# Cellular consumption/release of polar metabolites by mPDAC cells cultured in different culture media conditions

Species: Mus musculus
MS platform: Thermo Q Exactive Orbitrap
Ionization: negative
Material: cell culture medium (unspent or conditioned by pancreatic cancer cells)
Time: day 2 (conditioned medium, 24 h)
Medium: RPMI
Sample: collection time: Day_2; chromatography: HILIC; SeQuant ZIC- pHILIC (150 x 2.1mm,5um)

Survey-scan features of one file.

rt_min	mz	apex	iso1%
11.24	432.079	3.5e4	-
11.24	178.886	3.1e4	-
11.24	556.834	3.0e4	-
11.24	334.994	2.2e4	-
11.26	414.849	1.7e5	-
11.26	392.908	4.8e4	-
11.26	458.856	4.8e4	-
11.26	96.964	4.2e4	-
11.26	194.935	2.1e4	-
11.26	159.967	2.0e4	-
11.26	669.803	2.0e4	-
11.26	250.853	1.9e4	-
11.28	118.952	1.7e5	-
11.28	608.841	1.3e5	-
11.28	730.766	4.5e4	-
11.28	804.798	3.7e4	-
11.28	198.920	3.7e4	-
11.28	106.015	2.4e4	-
11.28	73.233	2.3e4	-
11.30	98.975	1.9e5	-
11.30	586.859	1.2e5	-
11.30	103.005	1.0e5	-
11.30	180.953	8.4e4	-
11.30	140.978	7.3e4	-
11.30	158.927	5.0e4	-
11.30	178.942	4.0e4	-
11.30	684.839	4.0e4	-
11.30	496.866	3.9e4	-
11.30	134.945	2.5e4	-
11.30	139.981	2.0e4	-
11.32	510.863	2.0e5	-
11.32	216.930	1.6e5	-
11.32	706.821	6.8e4	-
11.32	132.947	4.7e4	-
11.32	728.802	3.9e4	-
11.32	212.891	3.4e4	-
11.32	828.743	3.1e4	-
11.32	294.403	2.3e4	-
11.34	115.004	1.3e5	-
11.34	200.945	7.8e4	-
